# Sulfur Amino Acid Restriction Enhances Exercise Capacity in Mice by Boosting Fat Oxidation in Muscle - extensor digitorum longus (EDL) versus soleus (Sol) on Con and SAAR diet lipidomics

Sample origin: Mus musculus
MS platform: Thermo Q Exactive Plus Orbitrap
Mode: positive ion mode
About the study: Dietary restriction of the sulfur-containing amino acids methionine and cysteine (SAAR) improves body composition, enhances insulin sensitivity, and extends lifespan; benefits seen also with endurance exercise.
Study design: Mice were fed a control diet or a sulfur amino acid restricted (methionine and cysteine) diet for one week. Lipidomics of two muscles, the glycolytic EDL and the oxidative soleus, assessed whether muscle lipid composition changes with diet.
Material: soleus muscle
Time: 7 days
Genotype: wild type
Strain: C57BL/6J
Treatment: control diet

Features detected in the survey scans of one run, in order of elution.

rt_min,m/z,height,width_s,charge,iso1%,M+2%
14.21,792.619,1.1e5,8,-,-,-
14.21,735.203,1.1e5,8,-,-,-
14.21,690.978,1.0e5,42,-,-,-
14.21,838.553,8.6e4,8,-,-,-
14.21,458.346,8.4e4,38,-,-,-
14.21,757.052,8.2e4,6,-,-,-
14.21,626.590,7.0e4,31,-,-,-
14.21,724.728,6.0e4,21,-,-,-
14.23,828.492,1.6e5,13,1,67,-
14.23,731.657,9.0e4,8,-,-,-
14.23,747.707,6.0e4,17,-,-,-
14.26,665.582,5.6e5,11,1,46,-
14.26,760.691,2.6e5,27,-,-,-
14.26,649.518,2.1e5,8,1,39,-
14.26,622.540,2.0e5,7,-,-,-
14.26,631.446,1.2e5,8,-,-,-
14.26,436.232,1.1e5,32,-,-,-
14.26,608.524,8.5e4,7,-,-,-
14.26,442.227,6.2e4,18,-,-,-
14.26,805.748,6.1e4,11,-,-,-
14.28,834.501,4.0e5,11,1,59,-
14.28,767.675,3.6e5,42,-,-,-
14.28,781.692,3.5e5,41,-,-,-
14.28,830.733,2.0e5,45,-,-,-
14.28,745.682,1.3e5,45,-,-,-
14.28,705.630,1.2e5,43,-,-,-
14.28,848.628,1.1e5,8,-,-,-
14.28,795.570,1.1e5,17,-,-,-
14.28,860.666,8.1e4,13,-,-,-
14.28,798.764,8.0e4,13,-,-,-
14.28,425.380,7.8e4,18,-,-,-
14.28,610.183,7.0e4,20,-,-,-
14.28,554.477,6.9e4,6,-,-,-
14.28,539.883,6.7e4,15,-,-,-
14.28,584.473,6.4e4,14,-,-,-
14.30,788.520,4.4e5,10,1,54,-
14.30,798.690,4.4e5,41,-,-,-
14.30,746.285,4.3e5,8,1,41,-
14.30,761.677,2.9e5,22,-,-,-
14.30,674.512,1.8e5,8,-,-,-
